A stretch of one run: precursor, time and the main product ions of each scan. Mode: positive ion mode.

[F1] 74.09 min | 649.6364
297.2956 100
225.2164 90
631.7254 72
393.3755 70
337.3668 70
281.3492 64
197.1806 58
169.1115 55
366.4141 54
239.2478 52
409.3744 51
155.0980 44
267.2638 34
263.2076 32
183.1466 32
141.0896 28
374.7532 25
127.1651 17
567.1236 17
309.2596 17
630.5405 16
179.2031 15
322.3436 15
564.2446 15
236.2518 13
382.1893 13
137.1597 13
307.7157 13
394.3157 12
449.1845 12
407.4417 12
634.3852 11
593.5616 11
167.1955 10
211.2164 10
254.1544 9

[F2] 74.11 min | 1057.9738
1057.9603 100
1041.0718 42
1040.1886 23
758.7717 16
645.8862 14
674.7710 13
756.7300 10
1022.4204 10
553.3129 9
688.2224 9
743.8035 8
618.6523 8
688.9600 8
757.8654 7
730.8097 7
997.9584 5
1024.1514 5
1018.2126 5
646.6898 5
953.1173 5
704.9709 4
783.7688 4
631.8713 4
719.7275 4
793.6144 4
772.7771 4
784.7902 4
436.3641 3
727.8684 3
689.6273 3
910.0377 3
800.7905 3
1026.3932 3
799.1804 3
673.8058 3
676.5289 3

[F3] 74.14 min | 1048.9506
766.9207 100
652.6689 66
1031.3325 55
768.8706 41
764.6836 41
654.6460 41
738.6606 40
680.7432 35
740.8542 33
936.9976 31
605.5841 29
626.0617 23
1025.4906 21
488.5745 19
725.3873 17
723.4664 16
881.1681 15
742.7489 14
711.6470 14
627.0814 14
571.5515 14
1013.1001 12
951.2346 12
710.6390 12
1000.7444 12
651.7593 11
744.9146 11
1033.0598 11
992.8137 11
977.2166 10
1032.2817 10
598.6190 9
792.9216 9
663.6490 9
930.9812 9
681.7162 9

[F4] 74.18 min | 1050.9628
1033.2191 100
615.5250 35
992.9220 27
977.9913 26
768.6516 22
1049.2290 20
991.2058 20
952.7452 18
896.0973 17
544.3438 16
937.0939 16
654.5454 16
754.5605 16
1033.9412 13
577.6964 13
1016.7375 13
1008.9862 13
1006.5229 12
712.6470 12
1010.3518 12
647.7340 11
741.8051 11
919.7513 11
770.8965 10
645.1129 9
871.4318 8
483.1880 6
532.3605 6
1034.6920 5
974.1184 5
901.4941 5
286.2108 5
882.2181 5
686.7955 5
388.9651 4
653.7451 4

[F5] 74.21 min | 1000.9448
984.0157 100
701.7357 31
982.8837 26
673.8536 14
717.8204 14
940.8607 12
650.8440 11
645.8492 8
617.4618 7
742.7748 7
687.7167 7
966.0304 7
619.1297 6
649.6947 6
651.8224 6
589.7413 6
423.9242 6
615.5988 6
648.8098 6
715.7244 5
771.9792 5
726.9919 5
633.6138 5
939.6693 4
741.7338 4
478.3347 4
965.3574 4
603.6479 4
614.5400 4
847.7804 4
836.7441 4
907.1508 4
605.6832 3
697.7700 3

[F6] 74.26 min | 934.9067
636.7026 100
919.0273 98
635.8287 81
634.6998 71
877.5128 57
917.9376 53
608.7213 48
605.6735 44
651.4805 34
662.9449 34
653.5140 30
578.6730 29
664.8546 28
875.6172 28
632.4543 25
662.0242 25
625.8534 20
550.6427 20
899.6016 19
759.5334 18
607.5896 18
880.6796 18
577.7179 18
523.6743 18
690.9365 18
839.5278 17
725.2102 16
551.4980 16
549.6075 16
889.7446 16
874.1079 15
743.6483 15
853.7883 15
606.5922 14
850.6442 14
579.7573 14

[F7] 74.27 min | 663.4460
607.4184 100
551.4380 18

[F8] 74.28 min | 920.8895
184.0708 100
146.9791 12
737.5955 7
677.5080 7
254.8653 7
97.0987 6
273.8095 6
628.3773 6
237.0775 6
461.1192 6
632.7341 6
797.5945 5

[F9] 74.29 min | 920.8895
861.7115 100
902.3337 36
903.9091 22
903.0343 22
758.4332 18
737.6241 18
892.4446 17
885.6722 14
588.5889 13
567.9254 12
647.7067 11
808.7729 11
736.4930 11
653.8346 10
904.8462 10
711.5199 10
668.4292 9
512.4109 9
738.6615 9
555.5808 8
794.8844 8
783.0983 8
440.4244 8
266.9562 8
363.3193 8
887.0682 8
821.0465 7
647.0963 7
879.7892 7
589.5212 7
911.5208 7
399.2268 7
633.5112 7
592.5260 6
863.9551 6
897.9150 6

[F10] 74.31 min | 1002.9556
1002.9633 100
985.9760 56
984.8123 18
703.8413 18
591.6815 12
942.7694 10
702.8203 10
944.8749 10
675.8462 10
747.8809 9
968.1929 9
635.6823 9
426.2094 9
637.9009 8
590.7873 7
960.0957 6
729.6576 6
607.5883 6
671.7740 6
910.3931 6
701.7223 5
589.5579 5
721.5780 5
689.7957 5
577.2322 4
603.7736 4
628.2991 4
663.8553 4
731.9844 4
693.9515 4
730.5841 4
955.9915 4
734.6552 4
743.7812 3
619.0927 3
717.6692 3

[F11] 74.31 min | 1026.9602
184.0708 100
390.0297 44
330.9576 22
388.0256 20
389.0288 12
109.1001 11
95.0845 9
604.8603 7
562.1890 6
268.2135 6
398.2609 6
367.8158 6
861.0653 6
356.7600 5
420.7156 5
103.0759 5
372.6504 5

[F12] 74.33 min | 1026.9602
1010.1486 100
727.8666 19
1009.4247 19
673.8051 17
1008.4969 14
699.8143 12
617.6527 9
992.0435 9
679.8199 7
631.6904 7
645.7820 7
743.9639 7
990.3717 6
677.8297 6
744.8007 6
678.7254 6
968.1139 5
643.7401 5
756.0206 5
966.7603 5
389.3630 5
676.8101 4
760.7466 4
641.7878 4
657.7531 4
424.2354 4
685.8404 4
614.5760 4
947.9342 4
983.3617 4
390.1491 4
381.2723 3
659.8481 3
768.8179 3
969.3315 3
998.7037 3

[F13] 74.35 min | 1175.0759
1157.0433 100
1132.5432 47
922.7755 38
390.1087 37
1119.4320 36
1135.1710 35
1130.6985 34
1124.4934 33
1002.5525 30
1134.3242 29
1147.1710 28
806.9331 25
1086.6655 25
878.9353 25
674.8093 24
1035.0022 22
1130.0240 21
1159.6062 19
1148.1641 18
450.0690 17
1161.2612 17
1137.0723 16
988.5835 15
530.1478 15
537.7347 15
856.0488 13
607.3119 11
866.8036 11
1118.3723 10
389.1041 9
541.3323 7
505.0381 6
438.4052 4

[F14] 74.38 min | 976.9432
959.9220 100
703.7628 55
702.7654 44
677.7959 36
676.8511 36
675.8156 24
958.8370 18
620.6718 17
649.7826 14
607.6208 11
564.6835 11
648.8666 11
565.6881 10
647.7798 9
593.7767 8
621.6984 8
690.7242 7
592.6487 7
695.6873 7
689.6660 6
701.7605 6
940.7766 5
705.8289 5
577.6810 5
717.6438 4
919.8409 4
682.9703 4
688.7252 4
563.5441 4
426.1581 4
591.7080 4
961.4163 3
609.6098 3
917.8724 3
619.7086 3
606.5994 3

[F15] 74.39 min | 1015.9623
716.6796 100
604.6666 73
998.9099 57
603.6796 49
956.4420 28
718.8226 24
997.8689 24
981.1132 21
390.0630 20
903.7877 18
978.1483 17
389.0718 17
930.1842 17
453.0555 16
452.0297 16
997.1758 15
771.3203 14
891.0641 14
330.3226 14
424.9769 13
988.5923 11
690.5964 11
715.7262 11
677.5061 10
692.7195 10
495.7423 10
940.3495 10
821.5349 10
925.8047 10
983.5845 10
402.2127 9
688.7455 9
732.5962 9
423.2158 8
743.7994 8
647.4880 8

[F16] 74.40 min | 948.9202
777.6157 100
825.6141 97
666.1172 82
711.7094 79
882.6108 68
625.1974 65
623.3481 63
813.6248 57
912.7153 56
690.7799 53
846.0203 53
664.9454 50
664.0852 47
696.1890 43
638.8616 41
920.0211 41
482.5027 36
940.2375 33
876.0162 33
836.8079 30
890.4879 24
347.1608 24
700.8116 22
667.8076 20
906.1510 20
936.3846 14

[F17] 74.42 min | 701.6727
97.1002 100
111.1157 42
95.0845 29
109.0999 20
121.0997 10
135.1152 9
123.1155 9
125.1310 6
93.0688 6
149.1306 4
107.0845 3
137.1311 3

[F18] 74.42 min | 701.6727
391.4002 100
373.3881 52
307.3717 45
401.4339 41
289.3098 17
433.5279 15
683.7766 15
193.1332 14
279.3348 12
335.4120 10
191.2189 10
345.3040 10
363.3702 9
247.2002 9
163.1866 9
233.1710 9
319.3432 8
351.3323 8
263.2603 8
149.1180 8
392.4501 8
205.2120 7
405.7162 6
323.3678 6
603.8593 6
435.4561 6
219.1936 6
618.2730 5
275.2194 4
529.5670 4
689.3926 4
379.3690 4
179.1991 4
331.3719 4
668.3069 4
317.2715 4

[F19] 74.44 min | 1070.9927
687.6625 100
1054.0054 73
771.7661 63
1052.9404 42
659.7173 30
621.7919 25
689.7258 20
661.7865 20
631.6345 18
1036.1445 18
1012.9529 15
1039.3634 12
975.8199 9
713.8522 8
657.6350 8
1000.0996 8
1048.2930 8
940.8740 7
1055.7340 7
715.6967 7
1032.9844 6
1022.3075 6
622.5330 6
967.5470 6
743.9474 6
797.9038 6
603.6204 6
814.5714 5
1003.6023 5
426.1799 5
1043.2571 4
770.0841 4
390.3369 4
1025.9486 3
593.3738 3

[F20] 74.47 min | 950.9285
933.9427 100
677.7428 98
676.6943 59
932.9341 43
651.7941 43
565.6110 23
564.5977 21
691.6426 21
942.9865 19
650.8353 17
649.6221 17
537.5742 15
838.9495 14
675.8535 14
892.0922 12
664.9941 11
663.7301 10
678.6196 10
690.7158 9
605.6085 9
551.6713 9
620.8065 8
566.4785 7
621.6830 7
759.0670 7
694.6195 6
647.7427 6
827.6954 6
580.7054 6
695.8157 6
935.1273 6
593.7921 6
603.5015 5
689.8645 5
380.1389 5
697.7725 5

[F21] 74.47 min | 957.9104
97.1001 100
111.1156 60
257.2440 51
95.0846 51
109.1000 38
285.2747 28
123.1155 24
121.0997 23
135.1152 21
149.1304 19
265.2491 17
125.1307 15
139.1100 15
125.0946 14
191.1780 12
153.1259 11
163.1470 10
137.1303 10
177.1609 9
701.6699 9
167.1410 9
605.5389 9
247.2383 8
293.2794 8
205.1921 7
369.3683 7
151.1479 6
275.2720 6
184.0694 6
97.0639 5
111.0804 5
107.0845 5
195.1709 5
209.1877 5
133.1003 4
103.0742 4

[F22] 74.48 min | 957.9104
701.7000 100
675.7991 64
647.6590 30
563.5881 25
605.6056 17
673.7343 15
619.7980 11
689.7345 11
939.5723 8
589.6582 8
591.5546 6
940.4015 6
603.6566 6
715.6532 5
687.6598 5
577.4412 5
702.5958 4
349.3389 4
941.0790 4
645.7953 3
897.9592 3
729.7129 3

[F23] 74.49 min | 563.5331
307.2168 100
545.4095 78
289.3273 35
281.3006 31
546.4439 23
503.3002 23
149.1088 19
527.4880 17
505.4196 16
137.0248 16
323.2931 15
163.1491 15
177.2188 14
151.0818 12
135.1577 11
233.1863 10
205.1841 10
489.5131 10
123.1165 10
517.4312 9
504.3099 8
237.2541 8
485.2411 8
297.2485 8
475.2012 8
263.3257 7
521.5363 7
487.4681 7
195.1558 7
506.4167 7
290.1590 7
155.1925 6
547.4346 6
445.3774 6
288.2360 6
169.1808 6

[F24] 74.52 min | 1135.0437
1117.1520 100
1119.2683 52
1091.8263 50
862.0608 47
889.8802 45
1092.9242 36
1090.6340 34
1081.0135 34
1105.2664 32
1021.8352 32
1075.9204 31
1104.2467 30
311.1516 27
1006.0610 25
851.9972 25
431.2521 23
514.0085 23
833.8722 21
997.3163 19
920.7877 18
283.2786 14
448.0709 13
546.4200 13

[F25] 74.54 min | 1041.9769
1023.7905 100
1024.6595 51
982.0757 44
1006.9939 42
994.3073 37
1008.1957 37
647.5535 34
878.8126 29
1001.4795 29
331.0860 27
789.5806 27
452.9508 27
907.7841 27
424.1422 27
686.4587 21
993.6714 21
1005.9624 19
593.9704 18
1014.5791 18
609.7928 16
758.8743 16
713.8032 16
1025.3346 16
225.9988 15
389.9307 14
632.5488 14
380.4355 14
451.1064 13
744.6465 11
577.3495 10
533.5640 10
922.1471 10
719.7058 9
644.9617 9
776.9678 8
268.3311 8

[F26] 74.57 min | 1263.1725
1245.4371 100
1246.4254 49
1217.4646 46
1203.2412 34
1204.5769 30
1057.5704 30
1175.3268 25
1153.2947 24
1164.3059 23
1244.5985 21
956.3779 21
1205.4684 20
323.3136 19
1122.1229 19
420.4258 18
1161.3539 17
577.6272 16
793.6104 15
907.1290 15
1054.0065 15
1188.2164 15
387.4145 14
477.4503 14
1207.3459 13
463.1658 12
923.4514 10
389.4728 10
337.3229 9
407.4057 9
1123.6484 9
1220.4287 8
1156.2522 7

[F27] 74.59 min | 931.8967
675.7925 100
563.5231 45
914.9214 35
649.7577 23
632.6185 22
647.6788 20
604.6528 19
663.7104 19
703.7384 18
913.8483 17
631.6471 14
577.6581 9
872.8254 9
861.8475 8
603.6116 7
621.5590 6
535.5031 6
619.6443 5
605.5712 5
871.9320 5
549.3641 5
565.7674 5
369.3145 5
677.7974 5
537.5248 5
890.0364 4
623.5757 4
759.6041 3
606.6168 3
895.3671 3
758.6185 3
923.4978 3
689.8427 3
702.8546 3
886.3501 3

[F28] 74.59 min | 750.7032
184.0710 100
185.0744 31
387.2849 21
186.0753 11
400.9911 8
361.2684 8
95.0847 4
390.2721 4
119.0839 3
398.9923 3

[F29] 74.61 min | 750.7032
732.6018 100
390.2253 34
690.1506 28
723.0256 25
733.3628 17
367.3638 17
626.5375 15
704.7543 15
455.3717 14
184.0451 13
646.6218 12
676.1740 12
718.5443 12
707.5887 11
553.7499 11
341.2745 10
369.2901 10
440.7163 10
537.5205 10
563.6357 10
595.8841 8
704.0593 8
187.1596 7
562.6252 7
535.4905 7
467.4496 7
364.3696 7
742.2571 6
692.1688 6
604.3936 6
726.9703 6
185.1057 6
694.8412 5
387.3511 5
603.0137 5
513.2665 5

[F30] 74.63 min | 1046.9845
747.9113 100
746.8134 72
718.7900 65
632.6961 58
719.7911 45
633.7772 44
1030.0642 31
605.6906 30
1029.2227 27
745.8522 25
426.1941 22
660.8966 20
631.6722 18
774.0186 15
661.7498 15
634.6754 14
606.7959 13
690.7932 13
717.7751 10
691.8076 10
578.7268 9
986.7942 8
689.6912 7
688.8115 7
1028.5253 7
886.3469 7
935.0646 7
772.8093 6
910.6908 6
776.1072 6
665.6058 6
972.4106 6
659.2662 6
550.4012 6
959.5542 5
1020.5568 5

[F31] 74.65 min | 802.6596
184.0302 100
784.6581 8
759.6508 4
768.0266 4
700.8986 4

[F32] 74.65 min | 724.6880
361.2694 100
364.2567 43
266.2810 32
119.0842 23
95.0844 21
129.0529 21
121.1002 16
203.1759 15
105.0686 14
133.0997 13
269.2225 13
184.0718 13
93.0686 12
157.0985 10
109.0999 10
135.1153 9
107.0843 9
133.0840 8
681.4815 8
131.0837 7
145.0988 7
97.1006 7
175.1459 6
149.0931 6
379.0442 6
187.1443 5
579.1096 5
353.1743 5
197.0674 5
129.0916 4

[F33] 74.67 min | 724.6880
706.4807 100
681.6069 96
364.2646 88
707.4659 70
664.2405 38
361.1887 24
680.7120 21
611.5558 21
483.4943 19
679.5490 18
667.4822 17
709.0524 15
664.8513 14
578.3692 13
689.6200 13
402.2909 13
632.0693 13
678.8082 12
486.5729 12
627.6556 12
468.4531 11
708.0858 11
682.7170 10
651.5470 10
692.9446 10
559.3732 10
688.3821 9
425.3232 9
292.1545 9
583.5797 9
329.1782 9
470.4920 7
720.9855 6
207.1277 5
310.7134 5
626.3108 5

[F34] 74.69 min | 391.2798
279.1295 100
148.9804 88
113.0809 29
261.1234 19
167.0008 18
71.0917 7
373.3251 6

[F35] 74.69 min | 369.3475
369.3473 100
147.1151 16
161.1306 14
135.1153 12
109.1000 7
149.1307 7
175.1460 7
243.2078 7
259.2390 6
95.0846 6
215.1767 6
189.1615 5
203.1768 5
287.2701 5
233.2234 4
257.2234 4
123.1156 4
273.2546 4
121.0999 3
229.1922 3
247.2391 3
201.1613 3
163.1463 3
327.0746 3
217.1924 3
219.2081 3
133.0997 2
111.1156 2
97.1001 2
177.1621 2
205.1925 2
245.2238 2
137.1308 2
107.0844 2
179.1775 2
165.1615 2

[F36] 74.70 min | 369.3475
243.1602 100
287.2252 77
233.1752 77
259.1710 69
161.0644 61
257.1640 59
189.0855 49
203.2127 46
135.0352 45
273.2485 43
215.1094 41
147.0420 37
229.1662 35
175.1001 31
247.2477 29
313.3456 27
219.1600 26
149.0785 23
217.1472 23
205.1526 23
351.3492 19
327.0719 17
285.2304 16
179.1711 16
245.2612 16
280.9970 15
163.1601 14
201.1379 13
299.2412 12
123.1344 12
95.0975 11
193.1519 11
271.2123 11
165.1535 11
261.2693 11
133.0970 9

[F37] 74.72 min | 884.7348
184.0132 100
866.9791 16
866.1238 12
185.0305 5
867.9514 5
840.8284 4
771.9714 4
620.6084 4
589.8185 4
698.2001 3
600.7045 3
824.6254 3
796.7876 3

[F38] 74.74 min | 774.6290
183.9920 100
756.6987 10
731.6929 6
757.4622 3
510.6133 3
739.9802 3

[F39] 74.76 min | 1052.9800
1035.3838 100
1019.3542 98
971.0332 80
1010.6914 65
993.2319 62
951.1508 52
1034.5638 49
1025.1224 48
1017.2288 47
740.7321 46
991.3152 42
375.1774 42
796.5040 41
717.8750 40
1003.9633 38
866.7186 37
1051.2292 35
965.3918 32
389.7929 30
355.2565 26
788.5337 24
770.7678 23
389.1817 23
314.2402 21
405.3040 20
424.6755 16
953.8308 16
1036.1337 15
1021.7628 15
1006.3901 13
759.9745 11
580.9803 7

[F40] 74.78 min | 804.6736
183.9858 100
786.7440 5
787.9183 5
185.1377 4

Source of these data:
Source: Homo sapiens
Instrument: LTQ Orbitrap Velos
Method: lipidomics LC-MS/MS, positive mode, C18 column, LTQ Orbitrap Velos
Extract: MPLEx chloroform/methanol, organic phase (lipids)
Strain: Calu-3
Time: 24 h
Material: cultured lung cells, lipid extract
Treatment: pandemic H1N1 influenza virus (Cal04)
Dataset: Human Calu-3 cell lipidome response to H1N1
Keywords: omics, lipidomics, H7N9
Repository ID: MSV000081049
